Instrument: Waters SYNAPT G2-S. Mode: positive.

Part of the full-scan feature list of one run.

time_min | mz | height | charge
11.41 | 673.450 | 4.4e3 | -
11.41 | 751.679 | 4.2e3 | -
11.41 | 716.485 | 4.0e3 | -
11.41 | 766.919 | 3.8e3 | -
11.41 | 765.731 | 3.7e3 | -
11.41 | 746.106 | 3.7e3 | -
11.41 | 713.307 | 3.6e3 | -
11.41 | 776.316 | 3.6e3 | -
11.41 | 733.479 | 3.4e3 | -
11.41 | 710.471 | 3.4e3 | -
11.42 | 728.493 | 6.5e3 | -
11.42 | 690.469 | 5.6e3 | -
11.42 | 730.487 | 5.0e3 | 2
11.42 | 851.572 | 4.8e3 | -
11.42 | 804.539 | 4.8e3 | -
11.42 | 702.475 | 4.6e3 | -
11.42 | 757.912 | 4.4e3 | -
11.42 | 817.534 | 3.3e3 | -
11.44 | 774.529 | 5.8e3 | -
11.44 | 737.302 | 4.2e3 | -
11.44 | 728.297 | 4.1e3 | -
11.44 | 744.508 | 3.9e3 | -
11.44 | 795.938 | 3.8e3 | -
11.44 | 757.710 | 3.7e3 | -
11.44 | 762.526 | 3.7e3 | -
11.44 | 719.889 | 3.6e3 | -
11.44 | 720.882 | 3.4e3 | -
11.46 | 775.326 | 4.6e3 | -
11.46 | 784.540 | 4.6e3 | -
11.46 | 728.696 | 4.0e3 | -
11.46 | 758.513 | 4.0e3 | -
11.46 | 787.334 | 3.9e3 | -
11.46 | 813.536 | 3.9e3 | -
11.46 | 689.474 | 3.6e3 | -
11.47 | 742.492 | 4.5e3 | -
11.47 | 701.474 | 4.5e3 | -
11.47 | 707.484 | 4.2e3 | -
11.47 | 825.555 | 4.2e3 | -
11.47 | 774.339 | 4.2e3 | -
11.47 | 749.311 | 4.2e3 | -
11.47 | 787.132 | 4.1e3 | -
11.47 | 748.121 | 3.9e3 | -
11.47 | 739.321 | 3.9e3 | -
11.47 | 817.551 | 3.7e3 | -
11.47 | 758.113 | 3.6e3 | -
11.47 | 719.690 | 3.5e3 | -
11.47 | 727.504 | 3.4e3 | -
11.49 | 779.517 | 5.6e3 | -
11.49 | 691.464 | 4.8e3 | -
11.49 | 748.909 | 4.7e3 | -
11.49 | 740.104 | 4.1e3 | -
11.49 | 740.304 | 3.9e3 | -
11.49 | 790.524 | 3.8e3 | -
11.49 | 816.551 | 3.7e3 | -
11.49 | 748.323 | 3.6e3 | -
11.49 | 811.549 | 3.5e3 | -
11.49 | 714.983 | 3.4e3 | -
11.49 | 739.905 | 3.3e3 | 1
11.51 | 769.519 | 5.9e3 | -
11.51 | 715.483 | 4.9e3 | 2
11.51 | 719.475 | 4.7e3 | -
11.51 | 778.325 | 4.5e3 | -
11.51 | 795.541 | 4.0e3 | -
11.51 | 786.934 | 3.7e3 | -
11.53 | 739.500 | 5.4e3 | -
11.53 | 769.326 | 4.6e3 | -
11.53 | 778.335 | 4.2e3 | -
11.53 | 703.475 | 4.0e3 | -
11.53 | 731.995 | 3.7e3 | -
11.53 | 730.311 | 3.5e3 | -
11.54 | 732.493 | 5.6e3 | -
11.54 | 786.531 | 3.8e3 | -
11.54 | 757.005 | 3.4e3 | -
11.56 | 807.543 | 5.3e3 | -
11.56 | 756.519 | 4.5e3 | -
11.56 | 768.333 | 3.9e3 | -
11.56 | 693.475 | 3.5e3 | -
11.59 | 722.489 | 6.3e3 | -
11.59 | 773.524 | 6.2e3 | -
11.59 | 694.464 | 5.8e3 | -
11.59 | 772.525 | 5.8e3 | -
11.59 | 693.467 | 5.6e3 | 2
11.59 | 760.515 | 5.6e3 | -
11.59 | 685.465 | 5.6e3 | 1
11.59 | 731.498 | 5.1e3 | -
11.59 | 777.532 | 4.8e3 | 2
11.59 | 730.504 | 4.7e3 | -
11.59 | 721.502 | 4.7e3 | -
11.59 | 810.543 | 4.6e3 | 1
11.59 | 785.521 | 4.5e3 | -
11.59 | 836.565 | 4.4e3 | -
11.59 | 736.489 | 4.3e3 | -
11.59 | 749.508 | 4.3e3 | 2
11.59 | 770.510 | 4.2e3 | -
11.59 | 835.571 | 4.2e3 | -
11.59 | 714.481 | 4.1e3 | -
11.59 | 719.494 | 4.1e3 | -
11.59 | 752.108 | 4.1e3 | -
11.59 | 760.713 | 3.9e3 | -
11.59 | 771.521 | 3.8e3 | -
11.59 | 751.506 | 3.8e3 | -
11.59 | 722.694 | 3.8e3 | -
11.59 | 798.741 | 3.7e3 | -
11.59 | 790.133 | 3.6e3 | -
11.59 | 798.938 | 3.6e3 | -
11.59 | 697.457 | 3.5e3 | 1
11.61 | 798.536 | 5.7e3 | -
11.61 | 789.736 | 3.9e3 | -
11.61 | 742.908 | 3.5e3 | -
11.61 | 731.302 | 3.5e3 | -
11.61 | 782.123 | 3.5e3 | -
11.61 | 751.909 | 3.4e3 | -
11.61 | 788.539 | 3.4e3 | -
11.62 | 802.539 | 5.0e3 | 1
11.62 | 774.509 | 3.8e3 | -
11.64 | 814.551 | 3.7e3 | -
11.64 | 772.325 | 3.5e3 | 1
11.64 | 750.921 | 3.4e3 | -
11.66 | 743.310 | 4.0e3 | -
11.66 | 734.103 | 3.6e3 | -
11.66 | 781.328 | 3.4e3 | -
11.67 | 763.516 | 5.9e3 | 1
11.67 | 709.479 | 4.0e3 | -
11.67 | 724.490 | 3.5e3 | -
11.67 | 772.125 | 3.4e3 | 1
11.69 | 801.542 | 4.2e3 | -
11.69 | 725.495 | 4.2e3 | -
11.69 | 696.476 | 3.8e3 | -
11.69 | 764.313 | 3.4e3 | -
11.71 | 776.516 | 4.6e3 | -
11.71 | 792.539 | 4.4e3 | -
11.71 | 734.301 | 3.5e3 | -
11.73 | 750.519 | 4.7e3 | -
11.74 | 754.719 | 4.0e3 | -
11.74 | 733.508 | 3.7e3 | 2
11.76 | 754.513 | 4.1e3 | -
11.76 | 716.488 | 3.6e3 | -
11.78 | 779.517 | 4.4e3 | -
11.78 | 793.532 | 3.7e3 | -
11.78 | 712.486 | 3.4e3 | -
11.78 | 716.693 | 3.4e3 | -
11.81 | 796.544 | 3.7e3 | -
11.81 | 736.500 | 3.5e3 | -
11.81 | 785.531 | 3.4e3 | -
11.86 | 757.517 | 4.3e3 | -
11.86 | 795.542 | 4.2e3 | -
11.86 | 728.500 | 3.9e3 | -
11.86 | 737.106 | 3.8e3 | -
11.86 | 737.505 | 3.8e3 | -
11.86 | 729.496 | 3.7e3 | -
11.86 | 690.476 | 3.5e3 | -
11.87 | 786.536 | 3.5e3 | -
11.87 | 719.490 | 3.4e3 | -
11.98 | 748.513 | 3.5e3 | -
13.23 | 103.956 | 4.2e3 | -
13.25 | 124.087 | 4.1e3 | -
13.27 | 122.925 | 4.0e3 | -
13.32 | 214.918 | 2.2e4 | -
13.32 | 139.988 | 1.8e4 | -
13.32 | 100.957 | 1.0e4 | -
13.32 | 141.984 | 7.7e3 | -
13.32 | 124.965 | 5.5e3 | -
13.34 | 230.890 | 7.1e3 | -
13.34 | 125.987 | 6.8e3 | -
13.35 | 141.959 | 4.0e3 | -
13.39 | 1021.682 | 8.2e3 | -
13.39 | 1020.007 | 4.6e3 | -
13.39 | 875.580 | 4.3e3 | -
13.41 | 1021.512 | 7.9e3 | 3
13.41 | 1020.177 | 6.5e3 | -
13.41 | 941.776 | 6.0e3 | 1
13.41 | 1114.100 | 5.9e3 | -
13.41 | 1020.095 | 5.9e3 | -
13.41 | 941.698 | 5.7e3 | -
13.41 | 941.623 | 5.7e3 | -
13.41 | 1019.921 | 5.1e3 | 3
13.41 | 1114.192 | 5.0e3 | -
13.41 | 1112.828 | 5.0e3 | -
13.41 | 1112.649 | 5.0e3 | -
13.41 | 1124.170 | 4.5e3 | -
13.41 | 913.643 | 4.4e3 | -
13.41 | 1021.425 | 4.3e3 | -
13.41 | 942.934 | 4.0e3 | -
13.41 | 974.288 | 3.8e3 | -
13.41 | 1021.593 | 3.4e3 | -
13.42 | 1043.945 | 3.8e4 | -
13.42 | 1114.007 | 2.5e4 | -
13.42 | 1044.310 | 2.1e4 | -
13.42 | 1112.915 | 1.9e4 | -
13.42 | 1044.089 | 1.8e4 | -
13.42 | 1112.733 | 1.7e4 | -
13.42 | 1113.015 | 1.7e4 | -
13.42 | 1044.016 | 1.6e4 | -
13.42 | 1112.559 | 1.4e4 | -
13.42 | 1044.238 | 1.4e4 | -
13.42 | 1128.465 | 1.0e4 | -
13.42 | 1124.327 | 9.8e3 | -
13.42 | 1114.376 | 8.1e3 | -
13.42 | 974.350 | 7.9e3 | -
13.44 | 974.420 | 6.9e3 | -
13.44 | 1124.097 | 5.7e3 | -
13.44 | 1043.801 | 5.7e3 | -
13.44 | 913.457 | 5.1e3 | -
13.44 | 1124.248 | 4.9e3 | -
13.44 | 913.579 | 4.4e3 | -
13.44 | 974.213 | 4.2e3 | 3
13.44 | 1124.014 | 3.9e3 | -
13.44 | 913.767 | 3.8e3 | -
13.44 | 1114.281 | 3.4e3 | -
13.47 | 1043.866 | 5.6e3 | -
13.49 | 974.481 | 2.0e4 | -
13.49 | 1044.157 | 1.8e4 | -
13.49 | 1043.731 | 1.8e4 | -
13.49 | 1021.184 | 1.3e4 | -
13.49 | 1125.558 | 4.6e3 | -
13.50 | 913.697 | 1.6e4 | -
13.50 | 1043.887 | 1.6e4 | -
13.62 | 137.988 | 3.5e3 | -
13.67 | 113.964 | 4.9e3 | -
